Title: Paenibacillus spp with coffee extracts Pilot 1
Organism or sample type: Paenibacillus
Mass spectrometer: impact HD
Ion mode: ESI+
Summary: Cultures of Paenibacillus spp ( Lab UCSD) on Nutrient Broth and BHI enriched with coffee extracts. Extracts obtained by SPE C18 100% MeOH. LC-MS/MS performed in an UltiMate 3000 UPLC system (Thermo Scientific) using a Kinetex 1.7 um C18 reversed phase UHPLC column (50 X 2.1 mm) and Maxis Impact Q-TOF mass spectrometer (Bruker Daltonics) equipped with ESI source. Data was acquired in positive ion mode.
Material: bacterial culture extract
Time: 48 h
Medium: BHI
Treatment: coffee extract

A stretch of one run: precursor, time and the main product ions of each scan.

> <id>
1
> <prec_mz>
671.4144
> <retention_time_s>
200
#m/z,intensidad
120.0499,7
126.0249,4
195.0909,5
199.1224,4
217.1140,12
245.1112,15
279.1558,11
342.1707,5
360.1823,9
376.2144,26
377.2180,6
473.2715,100
474.2746,31
475.2770,5
END

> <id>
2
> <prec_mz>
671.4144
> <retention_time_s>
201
#m/z,intensidad
120.0499,6
126.0249,4
195.0906,5
217.1139,11
245.1110,13
279.1557,10
342.1704,5
360.1819,8
376.2144,23
377.2175,5
473.2712,100
474.2744,29
475.2776,5
END

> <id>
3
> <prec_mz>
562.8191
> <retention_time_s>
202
#m/z,intensidad
70.0256,29
72.0419,21
84.0076,11
118.0552,19
120.0500,32
126.0249,9
171.1245,89
172.1272,10
195.0911,17
199.0860,66
199.1225,31
209.0714,12
217.1136,32
227.0836,89
228.0861,13
229.0990,35
229.1355,11
245.1086,46
247.1116,14
292.1509,19
326.1587,25
342.1708,66
343.1734,17
344.1707,100
345.1739,20
358.2029,22
427.2641,32
428.2655,10
454.2221,9
455.2599,84
456.2637,26
472.2872,49
473.2896,14
486.2662,21
555.3284,26
556.3297,10
END

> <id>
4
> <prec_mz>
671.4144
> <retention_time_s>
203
#m/z,intensidad
120.0497,6
126.0246,4
195.0907,4
217.1136,11
245.1112,14
279.1555,10
342.1707,5
360.1822,8
376.2142,24
377.2173,6
473.2713,100
474.2745,30
475.2770,5
END

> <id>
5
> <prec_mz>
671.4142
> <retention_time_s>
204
#m/z,intensidad
120.0498,7
126.0249,5
195.0909,5
217.1136,12
245.1107,14
279.1555,10
342.1707,6
360.1823,9
376.2144,24
377.2171,5
473.2710,100
474.2741,29
475.2764,5
END

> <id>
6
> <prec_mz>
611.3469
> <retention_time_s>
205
#m/z,intensidad
70.0257,9
86.0601,6
120.0500,5
148.0332,4
169.1089,11
197.1066,20
217.1134,5
231.0788,7
245.0958,100
246.0992,13
295.1748,4
296.1835,24
297.1865,4
342.1708,14
355.1512,5
395.2579,11
427.2640,6
455.2606,13
472.2873,5
492.3138,7
555.3263,5
583.3229,21
584.3265,7
END

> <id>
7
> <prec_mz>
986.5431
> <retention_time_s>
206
#m/z,intensidad
183.1258,6
211.1235,7
217.1133,9
229.1361,4
245.1106,12
252.1175,5
263.1232,9
326.1950,4
337.2127,32
338.2159,5
360.1822,11
365.2089,58
366.2116,12
383.2199,5
399.1952,7
480.2776,100
481.2806,24
482.2904,15
609.3396,12
610.3431,5
627.3513,6
724.4058,33
725.4094,12
726.4170,7
871.4777,10
872.4796,5
986.5419,48
END

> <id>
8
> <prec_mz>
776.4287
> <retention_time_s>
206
#m/z,intensidad
70.0260,7
86.0603,6
116.0394,7
120.0501,6
136.0465,7
169.1086,11
183.1257,12
197.1069,12
211.1240,14
215.1181,10
229.1360,21
230.0946,20
244.1108,14
245.0963,100
246.1005,12
247.1004,7
286.1618,7
296.1841,14
326.1961,7
331.1488,11
342.1719,9
395.2578,9
397.2352,6
428.2065,7
437.1951,7
455.2592,11
527.2786,6
530.2941,7
583.3224,32
584.3244,14
626.3480,8
707.4089,13
708.4088,6
725.4214,21
726.4228,7
774.4239,8
END

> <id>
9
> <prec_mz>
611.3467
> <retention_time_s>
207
#m/z,intensidad
70.0258,14
86.0598,9
101.0369,4
116.0390,11
120.0497,9
148.0331,5
169.1087,13
174.0422,6
183.1262,7
197.1067,21
201.1018,17
209.0712,5
211.1242,6
212.0821,9
217.1141,5
227.0834,5
229.1354,7
245.0960,100
246.0990,13
259.1390,8
287.1353,5
295.1752,5
296.1826,22
342.1710,16
355.1510,6
395.2572,11
427.2626,6
455.2599,14
456.2627,5
461.2819,4
472.2867,5
492.3136,6
499.2896,5
555.3295,4
583.3234,22
584.3251,9
END

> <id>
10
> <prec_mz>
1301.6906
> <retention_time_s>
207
#m/z,intensidad
201.1016,4
229.1357,5
231.0786,7
245.1080,4
300.1789,11
337.2128,16
365.2088,32
366.2117,7
399.1958,5
428.2082,6
463.2516,4
594.3259,8
595.3084,100
596.3119,29
597.3142,6
609.3396,12
610.3413,5
707.3776,6
839.4348,33
840.4385,14
1002.5001,7
1071.5958,10
1072.6007,5
1301.6884,49
END

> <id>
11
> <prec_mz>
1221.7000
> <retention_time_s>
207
#m/z,intensidad
169.1089,6
197.1060,9
229.1364,13
244.1113,8
245.0972,8
296.1837,20
341.1714,6
342.1711,16
344.1724,7
383.2175,6
395.2566,14
428.2077,10
455.2615,18
456.2640,6
472.2341,7
492.3145,10
583.3235,54
584.3257,19
682.3965,10
752.4743,11
753.4799,5
781.4634,7
827.4352,100
828.4380,44
829.4423,14
849.5295,12
850.5291,5
880.5349,38
881.5359,19
926.5059,67
927.5079,29
928.5095,7
977.5872,25
978.5956,14
1025.5736,11
1221.6989,82
END

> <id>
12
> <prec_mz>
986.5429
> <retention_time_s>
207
#m/z,intensidad
155.0555,8
183.1261,11
211.1237,11
217.1132,16
229.1352,14
244.1115,9
245.1098,18
252.1165,7
263.1236,15
326.1956,8
328.2118,10
337.2122,39
338.2151,7
341.1714,9
360.1821,18
365.2087,69
366.2120,13
383.2204,8
399.1943,11
428.2068,6
480.2768,100
481.2803,24
482.2927,93
483.2964,22
609.3385,13
610.3430,5
627.3483,8
661.3322,5
724.4047,31
725.4069,13
726.4202,30
727.4243,10
871.4748,12
872.4778,5
984.5208,11
986.5404,45
END
